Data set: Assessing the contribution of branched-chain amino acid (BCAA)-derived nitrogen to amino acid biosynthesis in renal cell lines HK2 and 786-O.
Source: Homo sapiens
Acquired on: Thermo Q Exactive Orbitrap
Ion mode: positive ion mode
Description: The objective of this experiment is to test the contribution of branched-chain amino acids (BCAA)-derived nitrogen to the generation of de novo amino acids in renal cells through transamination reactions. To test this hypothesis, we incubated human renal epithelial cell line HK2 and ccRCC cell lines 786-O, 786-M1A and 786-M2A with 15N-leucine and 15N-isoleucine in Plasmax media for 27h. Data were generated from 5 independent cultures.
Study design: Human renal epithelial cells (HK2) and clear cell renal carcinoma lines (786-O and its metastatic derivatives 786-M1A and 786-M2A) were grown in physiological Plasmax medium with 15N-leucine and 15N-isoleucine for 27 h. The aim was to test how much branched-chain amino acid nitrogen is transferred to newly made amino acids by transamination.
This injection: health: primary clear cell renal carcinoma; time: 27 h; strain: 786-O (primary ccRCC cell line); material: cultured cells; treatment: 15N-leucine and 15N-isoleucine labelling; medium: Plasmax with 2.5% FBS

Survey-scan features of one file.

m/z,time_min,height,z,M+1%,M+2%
510.398,1.47,2.3e5,-,-,-
628.424,1.47,2.3e5,-,-,-
82.950,1.47,2.2e5,-,-,-
556.367,1.47,2.2e5,-,-,-
726.453,1.47,1.9e5,-,-,-
227.200,1.49,1.0e6,-,-,-
690.540,1.49,9.0e5,1,47,-
692.520,1.49,7.4e5,-,-,-
482.403,1.49,5.7e5,1,26,-
678.468,1.49,5.2e5,-,-,-
726.500,1.49,5.0e5,-,-,-
378.320,1.49,4.9e5,-,-,-
616.388,1.49,4.2e5,-,-,-
378.283,1.49,4.0e5,-,-,-
570.419,1.49,3.7e5,-,-,-
731.603,1.49,3.5e5,-,-,-
424.362,1.49,3.5e5,-,-,-
422.310,1.49,3.3e5,-,-,-
664.524,1.49,3.0e5,-,-,-
614.445,1.49,3.0e5,-,-,-
688.523,1.49,2.5e5,-,-,-
576.340,1.49,2.5e5,-,-,-
534.354,1.49,2.1e5,-,-,-
713.445,1.49,2.1e5,-,-,-
306.263,1.49,2.1e5,-,-,-
625.393,1.49,2.0e5,-,-,-
556.440,1.49,1.8e5,-,-,-
694.533,1.49,1.7e5,-,-,-
676.452,1.51,7.5e5,1,35,-
333.262,1.51,4.2e5,-,-,-
667.441,1.51,4.0e5,2,87,-
570.455,1.51,3.9e5,-,-,-
679.395,1.51,3.6e5,-,-,-
319.174,1.51,3.4e5,-,-,-
171.137,1.51,3.3e5,-,-,-
341.152,1.51,3.3e5,-,-,-
468.388,1.51,3.2e5,-,-,-
510.300,1.51,3.1e5,-,-,-
326.304,1.51,3.0e5,-,-,-
440.282,1.51,2.8e5,-,-,-
377.288,1.51,2.7e5,-,-,-
554.326,1.51,2.3e5,-,-,-
380.190,1.51,2.2e5,-,-,-
78.174,1.51,2.2e5,-,-,-
78.173,1.51,2.0e5,-,-,-
717.588,1.51,2.0e5,-,-,-
429.248,1.54,9.7e5,1,29,-
689.556,1.54,8.8e5,-,-,-
694.419,1.54,6.9e5,2,93,-
554.286,1.54,6.0e5,1,38,-
255.158,1.54,5.2e5,-,-,-
376.189,1.54,4.9e5,-,-,-
272.185,1.54,4.1e5,-,-,-
591.344,1.54,4.0e5,2,73,-
508.302,1.54,3.8e5,-,-,-
289.236,1.54,3.8e5,-,-,-
417.335,1.54,3.6e5,-,-,-
498.309,1.54,2.7e5,-,-,-
657.383,1.54,2.7e5,-,-,-
335.163,1.54,2.7e5,-,-,-
105.033,1.54,2.6e5,-,-,-
636.422,1.54,2.4e5,-,-,-
729.588,1.54,2.3e5,-,-,-
666.504,1.54,2.3e5,-,-,-
622.406,1.54,2.3e5,-,-,-
322.258,1.54,2.2e5,-,-,-
205.085,1.54,1.8e5,-,-,-
648.421,1.54,1.8e5,-,-,-
267.122,1.56,8.9e5,-,-,-
430.278,1.56,8.4e5,-,-,-
530.283,1.56,8.2e5,1,33,-
716.433,1.56,7.6e5,2,55,-
550.348,1.56,7.6e5,-,-,-
343.168,1.56,7.6e5,1,27,-
446.273,1.56,7.0e5,-,-,-
236.112,1.56,6.8e5,-,-,-
159.065,1.56,6.5e5,-,-,-
413.252,1.56,6.2e5,-,-,-
395.241,1.56,5.3e5,-,-,-
738.443,1.56,4.6e5,2,67,-
528.307,1.56,4.4e5,-,-,-
725.555,1.56,4.2e5,-,-,-
613.357,1.56,4.2e5,-,-,-
209.153,1.56,4.2e5,-,-,-
101.059,1.56,4.0e5,-,-,-
569.330,1.56,3.9e5,-,-,-
444.259,1.56,3.8e5,-,-,-
325.157,1.56,3.7e5,-,-,-
451.229,1.56,3.6e5,-,-,-
556.301,1.56,3.6e5,-,-,-
343.131,1.56,3.5e5,-,-,-
527.659,1.56,3.5e5,-,-,-
327.173,1.56,3.4e5,-,-,-
277.179,1.56,3.3e5,-,-,-
323.184,1.56,3.0e5,-,-,-
209.095,1.56,2.6e5,-,-,-
572.332,1.56,2.5e5,-,-,-
294.205,1.56,2.5e5,-,-,-
313.157,1.56,2.4e5,-,-,-
706.382,1.56,2.3e5,-,-,-
431.351,1.56,2.1e5,-,-,-
736.429,1.58,9.1e5,1,37,-
98.984,1.58,8.7e5,-,-,-
502.291,1.58,8.3e5,-,-,-
652.409,1.58,7.6e5,-,-,-
503.292,1.58,7.2e5,1,39,-
399.245,1.58,6.4e5,2,48,-
526.291,1.58,6.3e5,1,34,-
421.258,1.58,6.0e5,2,39,-
117.070,1.58,5.0e5,-,-,-
259.168,1.58,4.9e5,-,-,-
204.105,1.58,4.5e5,-,-,-
696.435,1.58,4.5e5,-,-,-
547.317,1.58,4.4e5,2,67,-
481.279,1.58,4.4e5,-,-,-
443.271,1.58,4.4e5,-,-,-
522.318,1.58,4.2e5,-,-,-
500.268,1.58,4.1e5,-,-,-
524.333,1.58,4.0e5,-,-,-
155.046,1.58,3.9e5,-,-,-
635.370,1.58,3.8e5,2,64,-
235.153,1.58,3.4e5,-,-,-
544.295,1.58,3.3e5,-,-,-
532.294,1.58,3.2e5,-,-,-
249.184,1.58,3.1e5,-,-,-
431.093,1.58,3.1e5,-,-,-
740.460,1.58,2.8e5,-,-,-
193.101,1.58,2.7e5,-,-,-
428.372,1.58,2.6e5,-,-,-
225.148,1.58,2.6e5,-,-,-
588.320,1.58,2.4e5,-,-,-
327.137,1.58,2.3e5,-,-,-
576.320,1.58,2.0e5,-,-,-
223.096,1.58,2.0e5,-,-,-
530.322,1.58,1.9e5,-,-,-
239.127,1.60,8.2e5,-,-,-
207.158,1.60,7.8e5,-,-,-
158.153,1.60,7.5e5,-,-,-
372.221,1.60,7.2e5,-,-,-
192.138,1.60,7.1e5,-,-,-
618.331,1.60,5.6e5,-,-,-
377.232,1.60,5.6e5,-,-,-
480.307,1.60,5.4e5,-,-,-
525.305,1.60,5.1e5,2,60,-
416.248,1.60,5.0e5,-,-,-
435.234,1.60,4.7e5,-,-,-
459.265,1.60,4.4e5,-,-,-
662.357,1.60,4.0e5,-,-,-
456.242,1.60,3.9e5,-,-,-
506.359,1.60,3.7e5,-,-,-
379.247,1.60,3.5e5,-,-,-
546.352,1.60,3.2e5,-,-,-
342.175,1.60,3.1e5,-,-,-
437.252,1.60,3.0e5,-,-,-
460.273,1.60,2.8e5,-,-,-
482.322,1.60,2.7e5,-,-,-
426.356,1.60,2.4e5,-,-,-
399.325,1.60,2.3e5,-,-,-
503.793,1.60,2.2e5,-,-,-
427.388,1.60,2.1e5,-,-,-
358.221,1.62,9.2e5,-,-,-
496.302,1.62,9.1e5,2,60,-
474.290,1.62,8.8e5,2,48,-
436.354,1.62,7.6e5,-,-,-
172.133,1.62,7.1e5,-,-,-
277.127,1.62,6.8e5,-,-,-
574.304,1.62,5.4e5,-,-,-
544.336,1.62,4.5e5,-,-,-
226.179,1.62,3.8e5,-,-,-
412.216,1.62,3.6e5,-,-,-
224.185,1.62,3.1e5,-,-,-
221.138,1.62,3.0e5,-,-,-
105.070,1.62,2.9e5,-,-,-
386.201,1.62,2.7e5,-,-,-
118.065,1.62,2.7e5,-,-,-
438.296,1.62,2.6e5,-,-,-
167.154,1.62,2.4e5,-,-,-
109.101,1.62,2.2e5,-,-,-
494.323,1.64,6.1e5,-,-,-
452.276,1.64,5.9e5,2,55,-
299.109,1.64,5.3e5,-,-,-
244.190,1.64,5.0e5,-,-,-
490.284,1.64,4.9e5,-,-,-
430.263,1.64,3.8e5,-,-,-
493.375,1.64,3.5e5,-,-,-
363.176,1.64,3.5e5,-,-,-
399.356,1.64,3.4e5,-,-,-
420.242,1.64,3.3e5,-,-,-
408.322,1.66,7.4e5,-,-,-
491.359,1.66,5.8e5,-,-,-
371.325,1.66,4.9e5,-,-,-
452.311,1.66,4.4e5,-,-,-
288.288,1.66,3.4e5,-,-,-
482.359,1.66,2.9e5,-,-,-
239.174,1.66,2.9e5,-,-,-
223.117,1.66,2.7e5,-,-,-
153.090,1.66,1.9e5,-,-,-
191.127,1.66,1.6e5,-,-,-
151.111,1.66,1.6e5,-,-,-
247.110,1.69,5.5e5,-,-,-
179.127,1.69,5.1e5,-,-,-
371.226,1.69,4.0e5,-,-,-
622.362,1.69,3.5e5,-,-,-
180.101,1.69,3.5e5,-,-,-
167.106,1.69,3.2e5,-,-,-
147.114,1.69,3.1e5,-,-,-
183.101,1.69,3.1e5,-,-,-
117.091,1.69,3.0e5,-,-,-
210.169,1.69,2.8e5,-,-,-
398.325,1.69,2.5e5,-,-,-
386.237,1.69,2.1e5,-,-,-
370.294,1.69,2.1e5,-,-,-
666.388,1.69,2.1e5,-,-,-
710.414,1.69,1.4e5,-,-,-
446.258,1.71,8.8e5,-,-,-
327.200,1.71,8.6e5,-,-,-
416.336,1.71,7.5e5,-,-,-
486.253,1.71,6.7e5,-,-,-
442.227,1.71,6.4e5,-,-,-
367.195,1.71,5.6e5,-,-,-
165.112,1.71,5.4e5,-,-,-
460.237,1.71,4.4e5,-,-,-
298.149,1.71,3.8e5,-,-,-
534.310,1.71,3.7e5,-,-,-
578.336,1.71,2.9e5,-,-,-
365.276,1.71,2.7e5,-,-,-
146.117,1.71,2.4e5,-,-,-
636.341,1.71,2.3e5,-,-,-
155.106,1.71,2.0e5,-,-,-
474.253,1.71,1.7e5,-,-,-
235.117,1.73,8.6e5,-,-,-
323.169,1.73,8.4e5,-,-,-
297.153,1.73,7.6e5,-,-,-
185.128,1.73,7.1e5,-,-,-
416.211,1.73,6.2e5,-,-,-
398.201,1.73,5.7e5,-,-,-
504.263,1.73,3.9e5,-,-,-
548.290,1.73,3.4e5,-,-,-
488.269,1.73,3.2e5,-,-,-
306.180,1.73,2.4e5,-,-,-
430.227,1.73,2.1e5,-,-,-
389.178,1.73,2.0e5,-,-,-
254.158,1.73,1.7e5,-,-,-
328.159,1.75,1.1e6,-,-,-
279.143,1.75,9.7e5,-,-,-
226.128,1.75,8.7e5,-,-,-
284.133,1.75,8.1e5,-,-,-
192.068,1.75,6.4e5,-,-,-
116.052,1.75,5.8e5,-,-,-
296.169,1.75,4.7e5,-,-,-
247.166,1.75,4.0e5,-,-,-
230.151,1.75,4.0e5,-,-,-
261.130,1.75,3.9e5,-,-,-
133.085,1.75,3.8e5,-,-,-
330.211,1.75,3.8e5,-,-,-
354.174,1.75,3.6e5,-,-,-
275.109,1.75,3.4e5,-,-,-
177.112,1.75,3.3e5,-,-,-
170.117,1.75,3.2e5,-,-,-
174.112,1.75,2.9e5,-,-,-
144.065,1.75,2.8e5,-,-,-
132.101,1.75,2.6e5,-,-,-
269.158,1.75,2.6e5,-,-,-
319.135,1.75,2.6e5,-,-,-
188.128,1.75,2.5e5,-,-,-
254.123,1.75,2.4e5,-,-,-
240.170,1.75,2.3e5,-,-,-
341.179,1.75,2.2e5,-,-,-
126.091,1.75,2.0e5,-,-,-
89.059,1.75,1.9e5,-,-,-
87.044,1.75,1.8e5,-,-,-
173.080,1.75,1.8e5,-,-,-
502.248,1.75,1.6e5,-,-,-
186.112,1.75,1.6e5,-,-,-
216.122,1.75,1.5e5,-,-,-
139.017,1.77,1.1e6,-,-,-
205.064,1.77,1.1e6,-,-,-
109.058,1.77,9.0e5,-,-,-
167.086,1.77,6.9e5,-,-,-
229.060,1.77,5.0e5,-,-,-
231.083,1.77,4.4e5,-,-,-
212.148,1.77,4.0e5,-,-,-
260.185,1.77,3.6e5,-,-,-
398.340,1.77,3.6e5,-,-,-
267.144,1.77,3.5e5,-,-,-
240.107,1.77,2.3e5,-,-,-
248.105,1.77,2.3e5,-,-,-
304.211,1.77,2.2e5,-,-,-
198.112,1.77,2.0e5,-,-,-
154.086,1.77,1.9e5,-,-,-
100.080,1.77,1.7e5,-,-,-
194.117,1.79,6.6e5,-,-,-
172.096,1.79,5.1e5,-,-,-
225.133,1.79,3.4e5,-,-,-
176.037,1.79,3.3e5,-,-,-
212.083,1.79,3.3e5,-,-,-
196.096,1.79,3.0e5,-,-,-
158.081,1.79,2.6e5,-,-,-
125.107,1.79,2.4e5,-,-,-
156.101,1.79,2.1e5,-,-,-
261.159,1.79,1.8e5,-,-,-
269.052,1.79,1.6e5,-,-,-
151.096,1.81,6.1e5,-,-,-
271.074,1.81,5.9e5,-,-,-
193.094,1.81,5.5e5,-,-,-
125.071,1.81,3.1e5,-,-,-
164.066,1.81,2.7e5,-,-,-
234.133,1.81,2.6e5,-,-,-
244.117,1.81,2.3e5,-,-,-
332.200,1.81,1.7e5,-,-,-
131.016,1.81,1.3e5,-,-,-
367.334,1.83,3.4e5,1,37,-
106.086,1.83,2.2e5,-,-,-
202.179,1.83,2.1e5,-,-,-
232.040,1.83,2.1e5,-,-,-
101.107,1.83,2.1e5,-,-,-
323.180,1.83,2.0e5,-,-,-
116.070,1.83,1.9e5,-,-,-
142.086,1.83,1.6e5,-,-,-
127.086,1.83,1.6e5,-,-,-
189.123,1.83,1.3e5,-,-,-
436.340,1.83,1.1e5,-,-,-
184.096,1.86,6.0e5,-,-,-
453.186,1.86,5.5e5,-,-,-
324.090,1.86,5.2e5,-,-,-
97.991,1.86,4.9e5,-,-,-
258.073,1.86,3.6e5,-,-,-
221.115,1.86,3.3e5,-,-,-
315.158,1.86,3.2e5,-,-,-
298.096,1.86,3.0e5,-,-,-
305.123,1.86,3.0e5,-,-,-
386.377,1.86,2.7e5,-,-,-
196.063,1.86,2.6e5,-,-,-
213.093,1.86,2.5e5,-,-,-
461.209,1.86,2.1e5,-,-,-
123.040,1.86,2.0e5,-,-,-
323.094,1.86,1.5e5,-,-,-
237.910,1.86,1.5e5,-,-,-
346.072,1.86,1.4e5,-,-,-
112.112,1.86,1.2e5,-,-,-
155.129,1.86,1.1e5,-,-,-
383.329,1.86,1.0e5,-,-,-
124.075,1.86,9.2e4,-,-,-
344.033,1.88,2.7e5,-,-,-
244.153,1.88,2.1e5,-,-,-
429.238,1.88,1.8e5,-,-,-
90.055,1.88,1.6e5,-,-,-
155.046,1.88,1.5e5,-,-,-
188.091,1.88,1.3e5,-,-,-
198.087,1.88,1.1e5,-,-,-
112.050,1.88,1.0e5,-,-,-
178.107,1.88,9.7e4,-,-,-
245.094,1.90,4.0e5,-,-,-
312.181,1.90,3.5e5,-,-,-
128.070,1.90,2.1e5,-,-,-
139.050,1.90,2.0e5,-,-,-
182.102,1.90,1.6e5,-,-,-
112.120,1.90,1.2e5,-,-,-
345.086,1.90,1.1e5,-,-,-
236.148,1.90,1.1e5,-,-,-
399.324,1.90,9.7e4,-,-,-
160.180,1.90,8.9e4,-,-,-
186.131,1.90,8.2e4,-,-,-
157.169,1.92,8.2e5,-,-,-
86.060,1.92,7.7e5,-,-,-
212.105,1.92,2.9e5,-,-,-
88.112,1.92,2.4e5,-,-,-
309.202,1.92,2.2e5,-,-,-
276.179,1.92,2.1e5,-,-,-
90.091,1.92,2.0e5,-,-,-
165.075,1.92,1.8e5,-,-,-
115.123,1.92,1.6e5,-,-,-
122.081,1.92,1.5e5,-,-,-
274.164,1.92,1.5e5,-,-,-
443.321,1.92,1.4e5,-,-,-
252.048,1.92,1.4e5,-,-,-
158.096,1.92,1.2e5,-,-,-
116.107,1.92,1.1e5,-,-,-
308.142,1.92,1.1e5,-,-,-
415.271,1.92,1.1e5,-,-,-
156.080,1.92,1.0e5,-,-,-
140.143,1.92,8.9e4,-,-,-
131.106,1.92,7.9e4,-,-,-
98.984,1.94,6.9e5,-,-,-
275.102,1.94,3.6e5,-,-,-
180.044,1.94,3.4e5,-,-,-
129.138,1.94,3.4e5,-,-,-
445.163,1.94,2.7e5,-,-,-
212.103,1.94,2.5e5,-,-,-
187.057,1.94,1.9e5,-,-,-
268.892,1.94,1.6e5,-,-,-
203.222,1.94,1.3e5,-,-,-
147.162,1.94,1.2e5,-,-,-
191.048,1.94,1.2e5,-,-,-
172.109,1.94,1.1e5,-,-,-
112.069,1.94,1.1e5,-,-,-
308.884,1.94,9.4e4,-,-,-
215.023,1.94,8.0e4,-,-,-
202.921,1.96,2.3e5,-,-,-
146.081,1.96,2.1e5,-,-,-
